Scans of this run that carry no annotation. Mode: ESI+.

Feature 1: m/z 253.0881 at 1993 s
MZ	INTENSITY
59.0719	18
97.0892	5
113.1161	5
121.1171	4
123.1612	3
125.1184	3
128.9814	4
138.1461	6
147.1352	2
150.8250	5
155.0645	4
156.1435	5
169.0059	12
169.9409	3
178.0951	9
193.0258	46
195.0540	65
196.2180	12
207.0306	8
207.8917	5
208.9442	5
210.1731	2
211.0088	66
217.1941	23
225.2722	3
235.2069	100
236.2699	20
237.0048	2

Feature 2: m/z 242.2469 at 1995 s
MZ	INTENSITY
80.9391	9
85.0469	3
87.9325	4
96.0923	8
101.9396	15
109.0473	4
110.9756	7
116.0759	9
117.8578	4
133.1670	5
135.9544	3
168.0839	8
169.1091	5
172.1505	5
178.1330	5
181.2001	7
182.0234	21
183.1955	11
185.1887	11
197.2398	11
200.1148	36
201.1564	6
206.1306	27
207.2392	12
210.1852	7
212.1650	8
224.2293	100
225.1929	89

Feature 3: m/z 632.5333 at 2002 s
MZ	INTENSITY
363.2632	3
364.2858	5
365.3629	2
446.4489	1
475.4717	4
476.4851	17
477.4554	23
478.4485	6
502.4813	2
503.4540	1
518.5025	25
519.4633	100
520.4614	47
521.3881	3
558.5927	2
559.6082	2
560.6419	1
574.4916	1
575.5118	1
614.6226	2
615.5316	2
616.5781	3
617.5748	1

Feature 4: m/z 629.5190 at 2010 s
MZ	INTENSITY
98.0960	1
128.9532	1
140.1066	2
140.1434	1
350.8705	1
362.2665	1
363.2738	5
364.2818	1
368.8800	1
388.2811	2
431.3360	38
444.3452	2
452.9741	3
461.3337	4
469.3990	1
474.3893	1
475.3980	17
487.3985	5
500.4052	3
517.3961	49
543.4608	16
555.4611	2
556.4647	4
557.4747	3
599.5211	1
611.5099	1
614.4967	3
629.5181	100

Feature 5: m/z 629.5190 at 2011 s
MZ	INTENSITY
363.2819	5
364.3094	4
389.3428	2
431.3631	11
461.3969	2
475.4556	18
476.4261	20
487.4551	4
501.4789	3
517.4745	45
518.4538	100
543.5303	8
556.5520	1
558.5701	4
594.3741	1
599.5720	1
611.6402	2
612.3883	1
615.5660	3

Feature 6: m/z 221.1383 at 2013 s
MZ	INTENSITY
116.0560	4
118.9833	100
123.1166	6
132.9984	5
137.0601	4
137.0959	4
147.1145	4
150.8473	4
160.9261	10
161.0304	75
165.0541	13
165.0902	5
179.0410	23
179.1060	9
193.1205	6
202.0320	4
203.1418	10

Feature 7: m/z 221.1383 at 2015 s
MZ	INTENSITY
85.0246	4
94.9445	2
99.0595	9
111.1142	1
117.0596	5
119.1168	2
121.1134	3
133.0776	3
136.1447	8
143.1103	4
148.0850	5
149.0013	2
150.9233	4
160.9979	12
163.0904	23
165.1775	33
175.1453	9
176.1367	3
177.1546	2
178.1958	8
179.1833	7
180.0266	2
185.0591	8
192.2328	3
203.1504	100
204.1146	10

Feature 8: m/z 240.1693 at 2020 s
MZ	INTENSITY
69.0085	5
86.0670	5
119.1598	4
122.0131	10
122.9896	6
123.9839	6
125.0258	6
137.0823	5
138.0843	9
140.1595	8
151.0065	7
156.0676	6
166.0159	7
180.1729	42
181.1675	21
182.0586	7
183.1221	4
193.1210	6
194.2031	13
196.1824	7
198.0411	5
205.1829	47
212.1561	7
212.9370	6
222.1035	57
223.1174	100
224.0019	4
232.0435	4

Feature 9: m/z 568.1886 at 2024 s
MZ	INTENSITY
163.0109	1
297.2014	1
355.1743	3
371.0918	42
435.5084	2
445.2829	1
483.2256	1
503.2232	3
507.5681	3
508.5494	3
510.4273	1
519.1128	100
533.4623	3
549.5087	4
550.5057	8
551.3798	6

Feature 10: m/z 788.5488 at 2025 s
MZ	INTENSITY
101.0593	10
111.0437	30
129.0544	37
147.0650	8
183.1013	54
184.0729	34
185.0772	1
201.1117	40
255.1584	23
313.2367	100
401.2158	8
513.3406	5
603.5336	3

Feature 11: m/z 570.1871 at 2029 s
MZ	INTENSITY
371.2110	17
372.3715	8
373.1267	25
388.3299	2
406.2257	2
407.8289	2
437.3924	2
447.0368	2
483.2584	4
485.2396	9
489.2957	2
507.4075	3
508.4936	2
509.5498	6
510.3867	2
511.4249	4
512.4350	10
513.2952	4
514.4038	3
519.8272	3
521.1878	100
535.4146	5
536.2263	2
547.9368	3
551.5704	14
552.6688	13
553.4817	24
561.9189	3

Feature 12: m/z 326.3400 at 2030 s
MZ	INTENSITY
74.0656	8
87.9448	11
97.0723	5
98.0587	5
111.0956	5
129.0461	7
135.0943	9
136.0053	6
139.0420	6
149.1935	7
170.0735	6
196.2520	5
234.2263	5
245.0186	8
251.0136	34
265.9671	14
267.1352	19
268.1595	7
282.3524	6
284.1293	18
285.1061	5
289.3381	15
290.3221	50
291.2838	32
307.3402	13
308.3176	100
309.3596	65
318.2796	7

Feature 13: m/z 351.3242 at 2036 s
MZ	INTENSITY
95.0852	71
97.1007	35
109.1009	85
111.1165	35
113.0595	39
121.1011	16
123.1166	90
137.0961	15
137.1323	100
141.0907	33
151.1115	16
151.1478	45
165.1273	29
165.1636	34
179.1427	25
179.1790	36
183.1377	91
193.1582	17
197.1532	19
207.1745	27
221.1895	25
225.1842	17
231.2102	18
249.2209	21
263.2361	16
315.3039	26
333.3146	74
351.3230	83

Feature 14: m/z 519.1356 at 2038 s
MZ	INTENSITY
221.1437	2
281.0660	54
297.1487	2
299.0930	10
364.4179	5
377.4160	2
389.4722	2
403.4356	1
415.1894	3
427.3936	2
431.3151	2
432.4149	1
444.3173	2
445.4843	3
447.4488	3
456.4322	2
457.4954	2
458.3833	2
459.2918	5
461.1023	5
462.4609	1
463.3559	3
473.4502	2
475.4138	2
476.1679	2
500.4756	3
501.4928	26
503.1586	100

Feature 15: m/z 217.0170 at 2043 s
MZ	INTENSITY
81.0767	1
95.0350	5
111.0357	6
114.0249	7
115.0007	8
118.9259	4
129.1289	15
129.9804	3
133.0987	5
135.0152	5
147.0778	6
155.0245	65
156.0992	2
157.0627	100
157.9879	6
159.0047	2
161.0541	3
172.0541	1
173.0107	73
175.0226	12
176.0091	9
189.1878	9
198.1897	10
199.0575	83
200.0865	18

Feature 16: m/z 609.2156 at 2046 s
MZ	INTENSITY
283.1920	8
311.3200	10
353.3148	9
355.0416	24
438.9596	15
443.8077	12
463.3134	10
508.3787	8
524.1826	21
524.9099	18
531.6750	15
532.5771	10
533.4083	16
535.4971	9
547.9117	13
548.7354	12
549.4650	21
550.7484	12
551.5896	42
564.7711	18
573.4133	23
574.6331	13
583.6764	10
590.5212	37
591.5015	100
592.4552	76
598.2151	9
600.5316	9

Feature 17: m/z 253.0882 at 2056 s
MZ	INTENSITY
59.0761	20
82.9969	3
100.0867	3
108.9625	3
123.0683	5
125.1250	2
135.0352	3
137.0823	5
138.0871	3
151.1290	3
155.1026	3
165.1875	4
168.9700	3
175.0024	2
177.0485	6
180.0038	2
192.9802	35
194.9977	38
196.1949	22
197.0457	3
207.1761	11
208.9994	4
210.9866	54
217.1678	11
225.1939	6
234.2790	4
235.1612	100
236.2020	9

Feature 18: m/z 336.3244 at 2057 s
MZ	INTENSITY
109.0808	8
114.1327	3
135.1234	3
140.1730	3
149.0907	3
164.0944	4
168.0849	6
169.1756	3
198.2377	4
207.0518	4
219.1973	4
221.2072	7
224.1869	5
226.2150	3
238.2993	6
240.2155	4
252.2316	4
254.2897	3
266.1956	5
275.1878	4
276.2596	4
277.1252	5
280.2513	12
294.2097	12
301.2990	36
308.3058	5
318.3260	40
319.3392	100

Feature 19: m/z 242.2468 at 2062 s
MZ	INTENSITY
88.0100	13
110.1229	2
111.9295	3
137.0637	3
139.0854	2
141.1686	3
142.1142	7
147.1121	7
150.0871	7
154.0990	6
160.0072	4
165.1696	3
168.1017	2
168.9650	8
172.1486	3
182.1439	25
183.1319	17
184.1744	7
196.1420	9
197.1233	8
200.0904	18
205.1895	3
206.2370	18
207.1190	7
214.2600	7
224.1517	100
225.2420	69
238.0773	4

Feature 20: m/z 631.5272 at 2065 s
MZ	INTENSITY
431.3367	1
432.3392	3
433.3427	2
454.9715	2
476.4005	2
477.4021	1
489.4030	1
517.3935	2
518.3998	9
519.4022	12
544.4635	1
545.4657	2
616.5105	1
631.5276	100

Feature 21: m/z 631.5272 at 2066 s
MZ	INTENSITY
363.3477	2
364.3540	3
365.2789	2
366.3860	2
431.4754	9
432.3717	16
433.3485	11
462.4369	4
463.4012	3
475.4896	6
476.4454	14
477.4154	10
488.4753	6
489.4468	6
517.4241	11
518.4752	70
519.4423	100
520.4680	6
543.5711	2
544.5061	10
545.5837	13
546.8125	2
572.4968	2
573.5279	2
575.5480	2
601.6548	2
613.5386	6
614.6106	4

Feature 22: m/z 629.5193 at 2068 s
MZ	INTENSITY
140.1069	1
363.2741	2
364.2815	1
388.2827	1
431.3363	19
444.3438	1
461.3342	3
475.3984	7
487.3983	3
500.4052	1
517.3967	36
543.4610	8
555.4606	1
556.4691	1
557.4761	1
614.4987	2
629.5211	100

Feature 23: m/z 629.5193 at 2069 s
MZ	INTENSITY
364.2821	4
431.3711	24
461.3382	6
475.4478	7
476.4349	1
487.4348	8
500.5076	2
517.4183	100
518.2624	2
543.4512	17
556.5021	1
557.5222	1
573.4625	1
599.5812	2
614.4122	1

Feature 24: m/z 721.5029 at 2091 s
MZ	INTENSITY
119.0103	5
128.9534	9
184.0730	100
185.0759	13
235.2321	5
246.9864	5
362.0762	6
383.1211	6
402.2463	5
433.3307	6
534.8542	5
571.6562	6
583.8961	5
609.2069	6
623.6714	6
685.7264	6

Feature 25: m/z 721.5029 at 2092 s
MZ	INTENSITY
184.0086	36
255.1746	10
503.5072	12
504.2993	14
532.4286	18
597.6718	12
601.7001	12
606.8095	17
617.5172	13
623.7123	35
636.2018	25
637.2766	31
647.5339	11
660.7156	31
661.7151	26
662.7541	20
663.5525	17
666.4611	15
675.7450	16
677.2299	20
678.6880	16
685.7610	11
691.3586	28
701.2059	32
702.9341	14
703.6837	100
704.6537	32
705.5243	20

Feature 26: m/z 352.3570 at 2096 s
MZ	INTENSITY
81.1058	3
88.0541	100
95.0476	7
97.1233	5
109.1201	8
111.0563	7
123.0560	5
125.1416	4
135.0707	5
142.0876	3
149.1742	8
151.1536	5
163.1266	5
170.1721	15
184.1396	39
198.1645	28
212.2547	30
221.1465	3
226.2238	24
240.2072	25
247.2648	48
267.1607	3
268.2321	34
282.3051	38
292.3152	4
296.3295	27
310.3216	7
334.3917	50

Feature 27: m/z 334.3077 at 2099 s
MZ	INTENSITY
91.0747	1
109.0732	7
111.0723	4
113.0369	3
150.9083	2
164.1944	4
167.1366	3
180.0747	8
190.2438	4
213.0153	4
222.2393	16
235.1963	2
238.2286	9
248.2678	6
250.2619	21
251.2964	3
258.2575	2
259.2641	2
260.3147	3
272.2521	11
276.3309	7
277.2018	3
278.2845	10
291.0656	11
292.0721	7
316.3690	100
317.1308	6
319.3649	11

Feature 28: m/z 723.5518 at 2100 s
MZ	INTENSITY
93.0399	6
108.8602	5
146.9816	12
156.9652	5
163.8076	5
184.0728	13
192.1686	6
265.9598	5
301.0050	6
364.8027	6
366.8897	6
467.7949	7
467.8743	7
509.7433	6
543.1793	7
625.5147	8
629.5205	100
704.1790	7

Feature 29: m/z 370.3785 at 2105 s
MZ	INTENSITY
95.0850	3
97.1013	2
106.0861	1
109.1010	3
111.1163	2
116.9676	11
118.9835	2
123.1167	2
125.1324	1
128.9533	2
159.0146	3
161.0297	2
192.8974	3
195.0358	100
211.2047	2
244.9605	1
252.9539	1
268.9487	5
295.0022	2
310.3106	2
310.9965	7
323.3295	2
329.0070	9
340.3560	2
352.3566	31
353.0426	5

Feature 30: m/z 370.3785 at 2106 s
MZ	INTENSITY
95.1087	3
97.0809	2
110.9731	3
124.0737	4
161.0479	2
195.0270	11
253.1722	4
268.9484	2
287.1205	2
288.9991	2
295.1034	5
310.2711	3
311.0176	5
313.0500	2
316.3191	3
317.3432	2
323.3913	7
324.3350	2
328.3555	5
329.0172	34
334.3301	9
335.4096	8
338.3968	2
340.3556	5
352.3730	100
353.3366	18
355.1335	16
362.3081	2

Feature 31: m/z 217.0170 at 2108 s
MZ	INTENSITY
83.0349	3
93.1051	1
95.1126	4
97.1148	1
111.0561	11
114.1068	4
115.0170	11
119.0834	2
123.0198	4
128.9781	4
130.0837	3
147.0105	5
149.0792	3
155.0515	68
156.9979	100
158.0449	19
160.2067	8
163.1024	1
171.1082	2
172.0283	2
173.0508	88
175.1179	11
176.0524	17
180.1820	4
189.2357	5
198.1413	7
199.1223	71
200.1997	7

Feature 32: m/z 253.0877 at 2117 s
MZ	INTENSITY
109.0413	4
110.9913	6
113.0409	3
123.1367	3
125.0088	3
127.1066	3
135.0206	5
141.0633	3
147.0925	3
150.9504	5
153.1122	6
155.0878	5
162.1892	3
165.0980	4
169.0764	11
175.1014	3
177.0229	7
179.0989	4
193.0351	46
195.0160	45
196.1847	21
197.1065	5
207.1617	8
210.9939	61
217.2447	14
225.2112	7
235.1429	100
236.1016	20

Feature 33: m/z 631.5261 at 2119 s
MZ	INTENSITY
156.8158	1
352.8703	1
365.2829	1
431.3357	2
432.3387	6
433.3405	4
454.9748	3
463.3347	1
475.3974	2
476.4007	7
477.4058	3
488.4026	1
489.4055	1
501.4095	1
502.4116	1
517.3987	2
518.3996	12
519.4016	14
544.4647	2
545.4666	3
557.4633	1
558.4795	1
559.4857	1
615.5038	1
616.5105	1
631.5275	100

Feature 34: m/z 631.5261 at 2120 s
MZ	INTENSITY
364.3047	4
365.2812	4
431.3958	10
432.3929	25
433.3687	16
445.4180	1
462.3658	5
463.3623	5
475.4686	6
476.4530	12
477.4385	6
488.4448	7
489.4447	7
501.4903	2
517.4250	20
518.4708	100
519.4501	97
520.3911	2
543.4871	3
544.5047	10
545.5458	16
557.5691	2
558.5221	4
575.5474	2
601.5933	2
613.5688	3
614.5696	2
616.5754	1

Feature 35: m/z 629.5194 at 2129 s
MZ	INTENSITY
140.1065	1
156.1384	1
363.2736	2
364.2795	2
431.3359	17
432.3389	14
444.3436	1
445.3513	1
453.9779	1
461.3331	2
462.3369	2
475.3982	10
476.4012	7
487.3970	2
488.4014	2
500.3999	1
501.4100	1
517.3964	25
518.3990	35
543.4609	5
544.4634	7
556.4652	1
557.4764	2
558.4825	1
612.5100	1
614.4934	1
615.5011	2
629.5203	100

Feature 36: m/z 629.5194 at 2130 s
MZ	INTENSITY
363.3010	1
364.3355	4
365.3629	3
431.3697	17
432.3986	20
461.4193	4
462.4128	5
475.4573	9
476.4590	9
477.5326	1
487.4311	4
488.4756	8
501.5144	1
517.4385	44
518.4545	100
519.4337	5
543.5164	8
544.5357	16
545.4747	1
557.5037	1
574.6440	1
599.5627	1
600.6292	3
612.6190	2
613.5709	1
615.6131	1

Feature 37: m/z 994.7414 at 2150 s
MZ	INTENSITY
259.2172	25
277.1335	68
278.1874	60
295.1167	71
296.1885	43
333.1938	34
351.2049	39
352.2900	37
515.3309	30
516.4749	41
518.4672	27
519.4542	32
535.3805	31
536.4123	51
537.4135	32
611.4437	40
627.6188	41
628.5754	91
629.6042	97
645.5385	42
646.5683	86
647.6052	100
665.6377	46
831.8035	28
905.6121	31
923.7057	44
941.8016	25
977.6934	35

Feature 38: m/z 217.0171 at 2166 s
MZ	INTENSITY
69.0137	1
100.9679	2
111.0662	8
114.1252	7
115.1044	3
118.9703	5
120.8797	2
129.0019	4
133.0228	3
147.1190	2
149.1528	4
155.0501	62
155.9485	11
157.0177	100
157.9739	9
159.0485	5
161.0295	2
173.0696	71
175.1415	9
175.8869	11
189.2242	4
194.0561	5
199.1177	64
200.2167	3

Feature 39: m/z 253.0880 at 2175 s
MZ	INTENSITY
59.0259	19
97.1115	7
98.9040	4
111.1250	5
113.0521	3
123.0822	7
125.1028	3
137.0463	6
138.0835	6
139.0531	4
151.1283	6
153.1578	5
157.1634	3
165.1389	3
168.9770	6
175.1896	3
177.0833	5
179.1603	5
189.2064	6
192.9292	39
195.0461	43
196.1348	20
197.1180	8
207.2339	15
210.9971	40
217.2695	13
235.0933	100
236.2084	22

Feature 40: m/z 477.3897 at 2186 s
MZ	INTENSITY
109.0629	4
123.1446	3
151.0966	4
191.2000	3
193.1347	3
300.2505	5
306.3239	5
349.3366	3
353.3893	3
393.0236	5
405.3373	3
417.1783	13
418.3460	3
419.2842	9
421.3732	4
431.4446	7
432.9818	6
434.0595	4
441.4131	8
445.3558	3
459.3739	100
460.3651	28

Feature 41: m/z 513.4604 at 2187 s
MZ	INTENSITY
239.0885	2
273.1290	2
285.1804	2
308.2699	2
315.3261	2
371.2877	3
402.2820	17
407.4321	2
427.8831	8
429.2256	3
430.8768	3
431.6794	2
437.4481	2
453.3328	4
454.3748	3
455.2025	13
456.3232	2
458.3272	100
458.9810	2
468.6925	2
469.3966	4
477.4871	2
478.4586	3
484.2299	2
485.4088	2
495.3878	32
496.4515	14
505.3325	3

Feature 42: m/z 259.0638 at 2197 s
MZ	INTENSITY
57.9135	7
60.0016	7
82.8833	8
85.0963	7
97.0851	12
129.0291	23
136.0198	8
137.0741	21
149.1245	17
156.9676	40
159.0573	37
163.1580	24
170.0715	31
174.0543	13
175.1461	14
189.1424	28
197.1725	8
198.1997	8
199.1107	13
200.0362	17
201.0819	9
212.1090	9
213.1919	33
215.1678	24
216.0869	37
217.1530	92
241.2224	100
242.2075	35

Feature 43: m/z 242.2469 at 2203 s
MZ	INTENSITY
58.0282	4
96.0538	13
102.0878	7
125.0875	11
126.0668	6
128.1302	11
130.1046	4
136.0287	6
141.9444	9
156.1509	11
165.0274	14
166.0065	7
169.0788	7
180.1804	12
182.1162	41
183.0222	10
184.1731	10
186.2314	10
187.2001	7
196.1341	11
200.1899	5
200.9501	18
202.0513	9
207.1924	7
211.9583	9
224.2173	80
225.1099	100
226.2023	8

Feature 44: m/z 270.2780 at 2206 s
MZ	INTENSITY
88.0387	4
102.1308	5
108.9978	5
123.0278	6
129.9524	6
154.1742	3
156.1956	7
158.1371	6
173.1638	3
185.0235	9
187.0629	7
188.1186	6
191.1164	6
193.1918	3
197.1681	7
207.0209	15
210.1854	27
211.1376	5
214.1044	11
224.0692	6
226.8812	6
228.2500	15
234.2468	13
235.2534	18
237.1868	4
242.2025	9
253.1815	100
256.1233	5

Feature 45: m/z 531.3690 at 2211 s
MZ	INTENSITY
322.9444	7
377.0146	7
387.2050	7
389.0970	7
431.4283	8
433.4447	12
445.9018	17
446.9384	7
449.2160	9
453.3799	9
455.4358	14
457.3419	13
458.6754	7
459.4528	13
468.2162	6
469.2711	8
471.3071	26
472.9430	20
475.4011	11
477.5636	7
487.3856	31
488.4436	16
495.5034	12
496.3661	7
499.4373	7
512.6006	19
513.4594	100
514.4591	11

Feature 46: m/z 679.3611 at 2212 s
MZ	INTENSITY
90.0894	7
128.9532	15
166.0140	6
173.0259	5
178.0318	5
184.0730	58
185.0769	7
255.9211	6
262.2525	100
280.2642	11
517.4181	5
520.4348	6
541.0598	7

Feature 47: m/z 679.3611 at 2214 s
MZ	INTENSITY
184.0321	15
185.1093	6
221.1133	6
312.8376	7
319.2532	6
429.7960	7
433.4921	8
471.3462	5
485.4731	7
536.6573	11
591.6724	6
593.1302	5
594.2534	18
604.9997	5
618.6747	10
619.5397	29
620.6694	10
621.6470	20
635.2377	8
643.4147	7
644.6424	12
648.7382	14
650.5750	8
660.8506	28
661.6801	100
662.6100	50
673.1566	7
677.5609	5

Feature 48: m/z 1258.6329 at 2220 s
MZ	INTENSITY
534.8588	27
560.3181	31
610.4014	30
621.5596	36
622.7806	19
636.5276	17
638.4449	17
760.7746	26
767.7429	21
784.5717	19
838.5641	23
865.3920	17
891.4971	22
968.7515	42
977.0537	45
1000.2947	19
1056.9539	31
1104.6390	23
1157.7620	49
1167.5776	23
1173.5177	100
1196.5919	28
1201.0790	47
1215.0475	63
1215.7941	35
1222.4059	38
1240.9021	51
1249.5898	54

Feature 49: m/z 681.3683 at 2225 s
MZ	INTENSITY
184.0659	9
227.1103	3
295.7657	4
412.2788	4
456.4279	3
518.6101	4
535.7072	3
549.5964	3
557.6301	4
561.5723	4
583.5626	3
586.8566	4
596.4366	6
599.3876	4
606.1969	3
620.5146	4
621.4849	100
622.4976	47
623.5528	11
625.5082	4
637.2701	4
638.3580	6
639.5650	8
642.1013	4
662.7693	17
663.6698	34
664.6323	7
673.1888	9

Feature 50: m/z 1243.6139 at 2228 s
MZ	INTENSITY
281.1546	1
434.2750	2
435.2645	1
453.3827	1
509.3354	1
510.2766	3
511.3627	2
566.4039	3
621.4039	50
622.3616	100
623.3694	65
1061.7808	1
1103.3629	1
1141.3308	1
1158.8378	1
1225.6027	2
1243.6279	1

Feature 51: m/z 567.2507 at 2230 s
MZ	INTENSITY
147.1158	3
159.0803	4
160.0837	3
215.1422	6
216.1460	6
217.1496	4
223.0517	9
224.0545	7
225.0575	3
239.0459	3
271.2065	5
272.2105	5
273.2117	5
279.1138	7
280.1165	7
281.1200	5
322.0274	2
377.0911	23
378.0941	25
379.0962	13
398.0651	3
453.1262	3
454.1273	6
455.1285	15
509.1918	2
510.1884	14
511.1903	32
567.2526	100

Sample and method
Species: Homo sapiens
Acquired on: LTQ Orbitrap Velos
Preparation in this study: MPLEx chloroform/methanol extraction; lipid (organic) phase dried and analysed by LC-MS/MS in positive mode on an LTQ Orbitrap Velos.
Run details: time: 12 hours; treatment: mock infection; material: Calu-3 2B4 cells; method: lipidomics, positive mode
Project: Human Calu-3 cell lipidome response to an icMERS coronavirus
